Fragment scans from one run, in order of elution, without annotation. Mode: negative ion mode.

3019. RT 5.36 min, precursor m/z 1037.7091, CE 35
Tall [above 30% of base peak] at m/z 193.070,268.038,311.221,495.241,520.527,779.101,797.560,799.422,915.659,959.683.
Medium [10-30%] at m/z 153.824.

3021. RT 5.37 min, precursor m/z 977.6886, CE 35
Tall [above 30% of base peak] at m/z 106.985,108.971,126.131,127.124,130.984,169.894,178.933,239.805,255.231,382.307,420.349,427.478,451.162,588.583,749.094.

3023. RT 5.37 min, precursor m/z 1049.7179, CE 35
Tall [above 30% of base peak] at m/z 495.242,915.662,959.688,1003.717.
Medium [10-30%] at m/z 107.018,113.126,125.900,191.823,281.247,365.794,585.446,825.945,915.961,966.528.

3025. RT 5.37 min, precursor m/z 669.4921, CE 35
Tall [above 30% of base peak] at m/z 255.232,293.210.
Medium [10-30%] at m/z 114.011,147.174,196.113,241.056,248.956,276.798,281.263,321.312,507.050,510.192,595.104,619.195,666.960.

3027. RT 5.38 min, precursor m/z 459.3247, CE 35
Tall [above 30% of base peak] at m/z 459.325.
Medium [10-30%] at m/z 72.935,83.880,186.928,254.915,311.074,393.225.

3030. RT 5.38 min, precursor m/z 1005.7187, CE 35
Tall [above 30% of base peak] at m/z 151.954,171.133,192.187,281.247,416.459,466.382,523.495,570.431,653.793,912.557,962.655.
Medium [10-30%] at m/z 100.977,102.859,120.035.

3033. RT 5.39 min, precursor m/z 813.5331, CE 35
Tall [above 30% of base peak] at m/z 112.985,114.083,128.144,158.974,185.923,220.057,221.159,233.192,281.350,348.759,371.322,472.789,685.527,696.235.
Medium [10-30%] at m/z 95.867,107.012,134.020,152.933,162.934.

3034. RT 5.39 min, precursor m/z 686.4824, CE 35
Tall [above 30% of base peak] at m/z 133.062,462.287,508.324,640.420,666.775.
Medium [10-30%] at m/z 91.887,93.963,106.021,164.948,169.926,244.784,300.729,349.768,410.085.

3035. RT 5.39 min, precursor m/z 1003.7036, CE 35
Tall [above 30% of base peak] at m/z 131.920,168.948,179.868,253.260,281.248,341.696,406.491,988.867.
Medium [10-30%] at m/z 101.118.

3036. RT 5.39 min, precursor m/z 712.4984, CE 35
Tall [above 30% of base peak] at m/z 147.308,147.319,173.404.
Medium [10-30%] at m/z 119.322,147.290,147.299,147.328,147.337,160.392,175.263,262.558,386.683,457.376,519.803.

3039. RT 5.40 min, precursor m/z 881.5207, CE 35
Tall [above 30% of base peak] at m/z 112.985,168.012,169.149,307.748,546.077,697.287.
Medium [10-30%] at m/z 106.931,114.074,131.954.

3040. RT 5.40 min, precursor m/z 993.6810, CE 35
Tall [above 30% of base peak] at m/z 99.960,106.943,108.992,109.116,109.882,124.086,133.010,171.101,253.216,255.233,646.066,663.862.

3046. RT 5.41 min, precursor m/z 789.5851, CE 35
Tall [above 30% of base peak] at m/z 253.216,789.584.
Medium [10-30%] at m/z 181.122,222.281,225.113,281.247,401.455,476.656,525.339,553.373,555.256,652.894.
Short [below 10%] at m/z 139.006,144.141,206.207,211.221,280.726,290.920,317.939,376.881,620.354.

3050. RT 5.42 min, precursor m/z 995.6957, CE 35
Tall [above 30% of base peak] at m/z 99.044,140.819,176.104,228.808,236.838,255.231,391.135,539.836,599.255.

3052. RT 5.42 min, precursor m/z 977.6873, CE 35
Tall [above 30% of base peak] at m/z 129.006,131.132,167.117,202.023,220.188,226.002,239.859,246.295,291.878,295.226,564.005.

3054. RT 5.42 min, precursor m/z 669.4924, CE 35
Tall [above 30% of base peak] at m/z 255.231,293.211.
Medium [10-30%] at m/z 145.938,347.024.

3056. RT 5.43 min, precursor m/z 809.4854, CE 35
Tall [above 30% of base peak] at m/z 100.933,115.920,158.974,763.573.
Medium [10-30%] at m/z 202.231,225.258,280.191,296.745,358.662,361.416,631.310.
Short [below 10%] at m/z 114.879,149.098.

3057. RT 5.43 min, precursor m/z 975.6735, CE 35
Tall [above 30% of base peak] at m/z 255.231,314.208,423.009,434.063.
Medium [10-30%] at m/z 124.851,145.857,226.044,305.885,335.260.

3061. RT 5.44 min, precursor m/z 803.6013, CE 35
Tall [above 30% of base peak] at m/z 125.096,187.097,281.247,282.251,295.226,296.229,525.377,526.381,539.358,540.361.
Medium [10-30%] at m/z 102.956,221.019,311.980,336.905,348.124,634.220,690.784.

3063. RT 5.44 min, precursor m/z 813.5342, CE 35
Tall [above 30% of base peak] at m/z 112.985,685.527.
Medium [10-30%] at m/z 183.129,226.276,235.900,276.287,281.246,323.004,333.062,362.429,486.182.
Short [below 10%] at m/z 106.115.

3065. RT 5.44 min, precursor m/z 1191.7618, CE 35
Tall [above 30% of base peak] at m/z 206.832,309.121,392.736,400.453,426.416,777.044,915.594,950.953,969.601.
Medium [10-30%] at m/z 130.020,210.018.

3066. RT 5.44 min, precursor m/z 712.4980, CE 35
Tall [above 30% of base peak] at m/z 94.857,95.915,146.010,237.860,257.720,355.096,419.742,516.693.

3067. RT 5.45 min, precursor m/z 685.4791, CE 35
Tall [above 30% of base peak] at m/z 112.985,113.087,281.247,507.320,507.754,603.444,639.413.
Medium [10-30%] at m/z 90.977,425.243,475.427,475.583,595.898.

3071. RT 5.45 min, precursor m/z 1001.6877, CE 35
Tall [above 30% of base peak] at m/z 99.050,104.959,106.924,116.109,131.125,156.906,167.202,205.141,227.963,281.247,403.238,452.260,919.671,937.668.

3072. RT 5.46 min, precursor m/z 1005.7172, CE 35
Tall [above 30% of base peak] at m/z 144.083,152.081,224.957,261.010,281.247,478.983,619.310,626.228,710.421,951.887.

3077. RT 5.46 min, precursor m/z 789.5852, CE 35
Tall [above 30% of base peak] at m/z 789.586.
Medium [10-30%] at m/z 197.117,253.215,281.247.
Short [below 10%] at m/z 96.106,111.081,114.859,119.125,130.915,139.006,147.865,161.096,165.029,179.107,181.122,198.040,209.191,225.111,227.201,243.122,334.333,378.973,411.165,480.353,525.345,553.374,581.407.

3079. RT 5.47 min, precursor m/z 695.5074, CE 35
Tall [above 30% of base peak] at m/z 281.247,293.211.
Short [below 10%] at m/z 126.169,129.977,175.123,185.799,239.215,241.120,244.299,303.097,655.292.

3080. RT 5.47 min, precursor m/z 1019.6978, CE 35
Tall [above 30% of base peak] at m/z 127.870,184.960,190.093,225.113,255.231,281.247,293.209,327.813,367.222,380.764,469.722,477.091,534.175,647.433,678.685,760.632,823.216.

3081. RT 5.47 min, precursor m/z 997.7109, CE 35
Tall [above 30% of base peak] at m/z 116.902,177.029,253.304,255.231,299.851,320.682,380.967,391.263,626.109.
Medium [10-30%] at m/z 114.048.

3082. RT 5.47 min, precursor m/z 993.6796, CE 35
Tall [above 30% of base peak] at m/z 100.933,109.909,129.156,130.994,132.049,134.941,158.975,177.875,182.185,190.993,191.783,255.231,258.176,261.248,266.015,325.270.

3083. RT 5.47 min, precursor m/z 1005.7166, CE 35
Tall [above 30% of base peak] at m/z 106.916,114.060,281.246,349.761,408.851,498.793,538.712,706.591,909.770,911.070.

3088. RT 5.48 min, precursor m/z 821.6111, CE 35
Tall [above 30% of base peak] at m/z 125.096,283.263,293.210,821.611.
Medium [10-30%] at m/z 187.097,231.229,241.125,253.215,254.256,270.752,281.247,293.892,412.044,435.747,527.393,537.343.
Short [below 10%] at m/z 88.933,107.033,119.107.

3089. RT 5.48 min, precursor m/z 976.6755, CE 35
Tall [above 30% of base peak] at m/z 120.882,123.164,191.165,253.216,255.231,551.746,590.016,661.664,688.470,719.778.

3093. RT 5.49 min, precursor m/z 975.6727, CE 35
Tall [above 30% of base peak] at m/z 115.920,156.962,255.232,295.226,419.004,437.148,566.149.
Medium [10-30%] at m/z 103.001,136.172.

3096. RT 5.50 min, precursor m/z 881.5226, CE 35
Tall [above 30% of base peak] at m/z 95.992,98.093,102.883,112.904,112.985,119.053,126.837,143.998,147.079,234.853,301.873,311.087,321.063.

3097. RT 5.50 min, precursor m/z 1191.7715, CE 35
Tall [above 30% of base peak] at m/z 114.029,124.141,167.044,168.936,325.233,483.445,655.835,724.276,915.593,1166.972.

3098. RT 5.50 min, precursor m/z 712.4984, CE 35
Tall [above 30% of base peak] at m/z 87.105,106.997,288.156,348.955.

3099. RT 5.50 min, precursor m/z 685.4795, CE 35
Tall [above 30% of base peak] at m/z 508.326,640.421.
Medium [10-30%] at m/z 127.993,230.062,444.488.

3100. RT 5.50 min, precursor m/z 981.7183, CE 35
Tall [above 30% of base peak] at m/z 100.933,105.017,118.134,138.894,254.083,255.231,274.069,339.119,422.281,842.289,869.443,875.362.

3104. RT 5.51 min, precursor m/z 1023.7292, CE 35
Tall [above 30% of base peak] at m/z 123.146,165.992,166.194,173.790,192.041,201.067,281.247,288.750,293.209,295.226,297.242,311.222,354.290,511.813,517.781,544.003,614.703.

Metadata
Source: Homo sapiens
MS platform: Obitrap ID-X Tribrid
Sample: material: tibial bone; clinical group: deceased body donor; method: HILIC, negative ESI, metabolomics; decomposition stage: Fresh; time: 2-10 days (fresh, pre-placement)
Study: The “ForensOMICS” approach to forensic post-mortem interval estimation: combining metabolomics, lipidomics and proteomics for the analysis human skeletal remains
